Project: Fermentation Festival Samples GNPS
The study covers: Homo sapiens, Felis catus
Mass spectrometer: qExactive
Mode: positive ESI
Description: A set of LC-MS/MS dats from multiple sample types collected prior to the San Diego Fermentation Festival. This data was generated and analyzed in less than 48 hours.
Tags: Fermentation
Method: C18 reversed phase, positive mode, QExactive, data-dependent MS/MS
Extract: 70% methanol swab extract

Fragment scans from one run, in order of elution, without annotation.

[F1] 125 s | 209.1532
105.0700;23|107.0857;41|109.0650;40|109.1014;29|111.0806;14|119.0854;22|121.0646;13|121.1012;44|123.0805;100|123.1168;28|125.0962;26|131.0853;27|133.1011;74|135.0803;23|139.1115;67|145.1006;19|149.0596;15|149.0959;35|149.1320;26|151.0753;21|151.1115;70|153.0908;29|163.1113;28|163.1477;40|173.1320;45|191.1061;23|191.1426;38|209.1532;89

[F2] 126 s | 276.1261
107.0857;4|109.1014;21|119.0853;4|120.0807;10|129.1020;8|132.0112;38|132.9949;4|135.0805;8|137.0959;11|141.0732;3|151.0575;4|154.1223;30|155.1066;3|169.0679;7|172.1332;17|177.0726;9|195.0833;22|211.0777;5|212.1101;57|213.0930;9|223.0782;10|224.8982;10|230.1202;51|241.1432;4|253.0379;8|258.1152;30|259.0993;23|276.1255;100

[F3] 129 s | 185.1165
105.0701;8|107.0859;52|109.0649;19|109.1014;8|111.0443;6|111.0805;8|114.9567;6|116.9724;6|117.9799;8|121.1011;100|123.1170;24|125.0599;8|125.0962;39|131.0856;6|139.0746;5|139.1116;99|146.9139;4|149.0960;59|149.1325;10|153.0184;4|153.0541;10|157.1214;5|167.1067;59|167.1425;6|185.1162;80

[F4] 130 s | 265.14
109.0653;1|119.0859;1|120.0811;5|121.0646;1|131.0849;1|137.0957;1|145.0644;1|149.0584;1|161.0957;1|163.1116;1|173.0598;2|177.0904;1|187.1118;1|189.0911;3|205.0852;3|205.1219;1|207.0989;33|217.0860;1|218.9963;3|221.1156;1|224.0467;1|229.1209;1|241.0549;1|242.0125;3|242.0560;6|247.0968;1|247.1318;3|265.1405;100

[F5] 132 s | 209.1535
105.0699;12|107.0857;27|109.0650;35|109.1014;32|111.0805;14|119.0855;23|121.0651;17|121.1012;100|123.0805;74|125.0961;41|127.0753;12|131.0855;26|133.1010;43|135.0804;17|135.1165;16|145.1011;25|149.0596;26|149.0960;32|149.1323;20|151.0753;23|151.1115;61|153.0909;29|163.1116;56|173.1326;24|177.0542;22|191.1061;30|191.1431;24|209.1533;28

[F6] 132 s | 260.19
110.0721;2|119.0857;4|120.0810;10|125.0965;2|129.0657;3|129.1022;4|132.0808;2|143.1070;3|144.1015;13|147.0796;3|147.1131;3|149.0958;3|161.0961;3|165.0907;10|179.1069;15|183.1012;18|201.1118;100|207.1013;18|207.1377;8|209.0770;3|219.0584;3|225.1112;4|225.1488;2|237.0434;4|243.1224;5

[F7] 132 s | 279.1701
103.0545;3|120.0809;100|132.1019;2|149.0232;13|166.0861;19

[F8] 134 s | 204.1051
100.1124;71|103.0546;6|105.0007;10|115.0579;22|116.0529;6|116.9661;5|120.0809;50|129.1022;16|139.9820;27|141.0732;8|147.1125;4|158.0995;41|162.9981;2|187.0785;100|204.1051;53

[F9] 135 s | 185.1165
101.0604;2|105.0700;8|107.0857;47|109.0649;9|109.1010;3|111.0435;2|111.0803;3|114.9564;2|116.9720;4|117.9798;3|121.1012;67|123.0800;4|125.0595;5|125.0960;51|129.0547;2|131.0859;19|131.0941;2|139.0751;3|139.1116;93|149.0960;50|149.1324;4|153.0541;5|153.0886;2|157.0999;2|157.1333;2|167.1064;40|167.1427;2|185.1156;100

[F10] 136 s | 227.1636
105.0702;10|107.0857;20|109.0650;16|109.1014;33|111.0805;11|119.0856;14|121.0283;15|121.1013;37|123.0805;100|125.0962;12|127.0755;14|127.1117;18|133.1010;35|135.0803;19|141.0909;14|149.0959;14|149.1323;16|151.1115;63|153.0908;12|163.1115;15|165.0544;20|167.1423;12|173.1322;24|191.1067;17|191.1429;25|205.0908;45|209.1174;17|209.1532;54

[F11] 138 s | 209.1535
105.0701;14|107.0857;22|109.0650;28|109.1013;19|111.0807;15|119.0857;13|121.0648;15|121.1011;23|123.0805;100|123.1166;11|125.0961;26|131.0856;17|133.1011;46|135.0804;20|149.0595;23|149.0962;17|149.1324;27|151.0751;17|151.1115;77|153.0908;28|163.1116;13|167.1429;22|173.1321;27|177.0544;31|191.0700;18|191.1061;12|191.1428;23|209.1532;46

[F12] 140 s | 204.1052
100.1124;64|105.0008;8|115.0577;17|116.0531;6|139.9819;21|141.0731;8|158.0996;38|187.0784;100|204.1050;48

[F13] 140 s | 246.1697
113.0599;2|121.0651;5|123.0805;9|125.0597;20|147.1165;4|165.1272;14|175.1114;7|182.1538;2|183.1378;12|193.1222;59|200.1649;2|211.1326;100

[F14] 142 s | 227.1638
105.0701;10|107.0858;20|109.0649;14|109.1014;94|119.0854;12|121.0285;32|121.1013;37|123.0805;82|125.0961;16|127.0754;17|127.1117;30|131.0855;11|133.1011;36|135.0804;14|139.1114;10|149.0961;13|149.1322;22|151.0754;12|151.1116;100|153.0909;11|163.1114;16|165.0544;54|167.1427;11|169.1218;17|173.1324;28|191.1067;12|191.1428;31|209.1532;58

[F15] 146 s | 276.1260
107.0856;3|109.1013;13|111.0805;6|120.0807;8|127.0755;3|132.0112;38|132.9950;9|135.0802;13|137.0956;11|141.0730;3|141.0905;3|151.0572;9|154.1225;34|155.1064;6|169.0677;7|172.1334;17|177.0727;12|195.0837;26|211.0781;3|212.1100;63|213.0940;12|223.0781;10|224.8984;3|230.1205;52|253.0543;8|258.1148;29|259.0998;21|276.1256;100

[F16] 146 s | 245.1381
105.0336;3|107.0857;18|109.1012;4|111.0807;3|121.1011;4|125.0961;100|135.0804;10|143.1063;6|153.0908;8|163.1111;3|170.0597;8|171.1013;19|189.1119;64|199.0444;4|227.1272;27|245.1378;40

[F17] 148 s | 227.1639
105.0701;6|107.0858;16|109.0650;5|109.1014;100|111.0805;6|119.0856;8|121.1012;18|123.0805;43|123.1168;8|125.0961;35|127.0753;10|127.1117;31|131.0854;6|133.1010;20|135.0802;9|137.0960;7|139.1117;6|149.0961;5|149.1323;20|151.1115;68|153.0908;7|167.1429;10|169.1221;12|173.1323;20|181.0489;5|189.1119;6|191.1427;22|209.1533;41

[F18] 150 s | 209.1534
105.0701;13|107.0857;18|109.0650;12|109.1014;33|111.0806;7|119.0856;12|121.0649;11|121.1012;20|123.0805;83|123.1167;9|127.1116;8|131.0855;10|133.1010;35|135.0803;13|135.1165;7|145.1005;6|149.0594;18|149.0957;9|149.1323;25|151.1115;100|153.0907;12|165.1274;7|167.1429;15|173.1321;20|177.0543;17|191.0702;9|191.1426;26|209.1534;46

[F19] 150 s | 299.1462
107.0494;100|127.1119;3|133.0647;12|145.0647;4|147.0801;3|161.0958;3|187.0758;5|187.1109;8|263.1069;6|281.1142;6|299.1459;37

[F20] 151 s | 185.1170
105.0702;5|107.0857;27|109.0649;5|109.1012;4|111.0806;2|121.1012;46|123.0807;3|123.1167;2|125.0599;3|125.0961;32|131.0853;11|139.1116;100|149.0959;38|149.1322;2|153.0545;3|167.1065;18|167.1429;2|185.1169;41

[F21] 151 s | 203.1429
105.0699;2|107.0856;2|112.1123;11|119.0856;76|121.1012;6|129.1386;20|131.0854;3|133.1007;2|138.9860;2|139.1114;8|144.0933;2|145.1015;2|149.0960;3|151.0697;6|157.1010;2|159.1166;100|160.0748;2|185.1164;5|185.1324;6|203.1425;27

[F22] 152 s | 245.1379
107.0857;21|109.1014;5|111.0807;3|116.9662;5|125.0961;100|135.0804;9|143.1066;5|153.0907;9|163.1114;2|170.0598;17|171.1014;21|189.1118;71|199.0441;10|227.0590;2|227.1273;27|245.1379;39

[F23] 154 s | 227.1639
105.0700;6|107.0857;16|109.0649;6|109.1014;82|111.0805;7|119.0855;10|121.1012;15|123.0805;55|123.1170;8|125.0961;100|127.0754;12|127.1118;27|131.0854;8|133.1011;27|135.0804;10|135.1166;5|137.0961;6|139.1113;6|149.0963;5|149.1324;21|151.1116;88|153.0908;13|167.1432;11|169.1221;14|173.1324;23|191.1428;30|209.1534;56|227.1625;5

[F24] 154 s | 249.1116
115.0543;2|128.0621;2|129.0699;6|131.0855;9|141.0693;2|143.0856;3|144.0565;2|145.0645;2|157.0646;5|159.0802;27|161.0959;9|169.0758;2|170.0721;2|171.0802;6|173.0596;3|187.0751;24|189.0907;13|199.0749;4|204.0778;12|216.0780;3|217.0857;2|218.0935;2|219.1010;2|221.0826;2|221.1168;5|231.1012;11|234.0884;2|249.1117;100

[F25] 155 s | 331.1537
110.0714;10|119.0492;9|120.0808;9|129.0699;7|137.0596;58|149.0595;13|151.0752;100|157.0646;13|157.1335;9|158.1366;4|161.0592;11|163.0752;32|189.0906;36|195.0806;15|209.0975;4|209.1168;15|221.0596;9|221.0961;9|223.0746;16|225.0907;10|227.1063;59|249.0903;8|253.0851;18|253.1215;21|255.1012;42|267.1007;9|285.1110;28|287.1265;20

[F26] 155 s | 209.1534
105.0702;11|107.0857;23|109.0648;13|109.1015;27|111.0805;10|119.0858;10|121.0651;10|121.1013;20|123.0805;92|125.0964;7|131.0856;14|133.1011;44|135.0803;15|145.0282;7|145.1009;9|149.0596;17|149.0958;13|149.1324;24|151.1115;100|153.0910;16|163.1114;8|165.1269;7|173.1322;25|177.0542;28|191.0699;12|191.1062;7|191.1426;24|209.1532;35

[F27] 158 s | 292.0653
116.9663;3|197.1170;2|213.0232;3|233.0285;12|251.0388;47|269.0496;100

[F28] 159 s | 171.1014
101.0963;8|107.0857;67|111.0806;8|117.0701;4|125.0961;100|135.0801;11|171.1008;4

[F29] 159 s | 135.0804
105.0704;9|107.0491;12|107.0857;84|109.0647;3|115.0544;3|117.0701;15|119.0857;2|135.0804;100

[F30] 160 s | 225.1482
107.0858;4|109.0648;3|119.0856;4|121.0648;3|121.1012;3|123.0803;2|125.0962;2|127.0753;4|135.0802;3|137.0960;23|147.0804;2|147.1166;5|149.0960;14|165.1273;7|189.1272;11|207.1377;100|225.1464;8

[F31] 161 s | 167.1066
102.9709;16|105.0339;33|105.0703;8|106.0374;10|107.0493;3|107.0857;67|109.0648;16|109.1014;11|111.0805;4|115.9704;5|121.0650;16|121.1012;100|123.0807;9|123.1167;5|125.0597;9|125.0961;8|125.9860;8|131.0855;11|139.1118;5|143.9745;14|143.9966;4|149.0234;21|149.0599;3|149.0959;46|149.1322;17|163.0274;8|164.0309;3|167.1063;79

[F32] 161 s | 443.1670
105.0337;9|120.0809;3|129.1023;3|149.0596;33|185.1646;3|187.0076;5|213.1596;2|220.9928;2|233.0780;100|233.1156;3|247.0075;11|273.0230;45|291.0336;46|295.1007;3|303.0696;2|339.0921;4

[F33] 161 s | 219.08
100.9913;3|105.0337;100|106.0370;3|119.0018;4|131.0855;3|143.0357;8|145.0169;9|149.0594;13|152.0410;4|157.0648;2|159.0804;5|163.0275;46|171.0325;2|174.0672;4|177.0910;5|181.0380;8|189.0907;14|197.0119;5|201.0897;5

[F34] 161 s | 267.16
101.0601;6|107.0858;5|109.1015;4|111.0808;4|119.0856;4|121.1012;9|123.0805;7|125.0598;8|131.0856;4|135.0803;4|139.1114;4|141.0907;4|145.1008;4|149.0959;11|163.1117;5|167.1064;13|171.1168;5|179.1066;4|189.1272;11|191.1063;17|197.1169;7|207.1378;9|209.1169;100|213.1270;4|231.1376;13|249.1113;5|249.1479;28|267.1573;32

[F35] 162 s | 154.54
100.9913;10|105.0338;100|106.0370;6|109.1014;11|111.0803;2|113.9638;12|119.0017;16|119.0854;2|131.9741;3|137.0123;4|137.0963;2|140.0468;3|145.0170;12

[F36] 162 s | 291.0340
105.0337;27|116.9663;6|149.0594;3|187.0078;2|202.9805;3|204.9975;3|219.0125;2|220.9921;37|247.0076;100|261.0233;11|268.0540;4|273.0231;48|291.0337;49

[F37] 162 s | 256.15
105.0338;100|106.0370;36|143.0359;59|149.0598;53|152.0415;8|163.0278;33|183.2127;6|188.0716;7|197.0119;9|221.1163;10|224.0388;8|227.0580;8|238.1457;6|245.0690;37

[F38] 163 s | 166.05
100.9913;10|105.0338;100|106.0372;7|119.0018;11|120.0810;6|137.0120;2|141.9786;2|142.9666;5|142.9790;6|143.0013;3|145.0170;15|161.0119;3|163.0276;59

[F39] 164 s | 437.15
227.0585;20|245.0693;100|263.0798;58|267.0534;8|285.0651;2|315.1112;8|419.1367;4|437.1487;22

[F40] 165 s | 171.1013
101.0962;8|107.0857;62|111.0806;5|117.0698;4|125.0961;100|135.0802;10|153.0912;2

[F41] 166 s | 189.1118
107.0859;18|125.0961;100|135.0801;12|137.9868;3|143.1061;3|165.9816;4|170.8754;2|171.1019;16|171.1144;3|189.1120;21

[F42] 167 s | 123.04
100.0249;2|105.0337;100|105.0700;3|116.9666;4|117.9660;16

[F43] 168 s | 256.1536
101.0598;3|105.0338;17|106.0369;16|124.0391;3|135.0314;3|136.0214;9|149.0594;22|150.0553;3|164.0163;13|170.0898;2|175.1118;2|178.0499;23|181.0195;5|196.0423;16|203.1066;4|210.1145;2|221.1168;12|224.0373;100|238.1465;3

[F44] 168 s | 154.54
100.9913;12|105.0338;100|106.0371;6|109.1014;15|111.0806;2|113.9639;12|119.0017;15|119.0856;3|131.9742;2|137.0118;3|137.0961;3|145.0170;13

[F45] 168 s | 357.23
102.0679;36|105.0341;5|111.0731;5|120.0807;2|124.0805;14|133.0858;100|137.0596;4|146.0938;3|177.1116;24

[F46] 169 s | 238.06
105.0338;100|106.0374;3|116.9663;5|139.9818;4|149.0596;57|150.0631;3|150.9839;18|176.9996;2|182.9737;5|194.9738;5|200.9843;3|212.9842;19|215.0391;18|220.9893;9

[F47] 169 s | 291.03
105.0337;27|116.9663;6|149.0593;3|187.0074;2|202.9808;3|204.9967;3|220.9921;42|247.0076;100|261.0231;9|273.0231;52|291.0338;51

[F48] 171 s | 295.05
107.0856;3|109.0652;2|123.0804;2|125.0963;2|135.0799;3|159.1165;3|160.9901;4|179.0012;23|197.0118;100|215.0223;33|249.0442;3|267.0534;56|285.0640;14|295.0477;7

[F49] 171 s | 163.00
100.9913;6|105.0338;7|116.9663;28|119.0017;9|137.0121;2|139.9820;100|145.0170;3

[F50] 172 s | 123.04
100.0244;5|105.0337;100|116.9664;2|117.9661;12

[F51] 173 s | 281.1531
107.0494;100|121.0648;7|133.0647;65|145.0646;5|147.0802;36|161.0958;17|173.0961;3|187.1114;39|281.1496;3
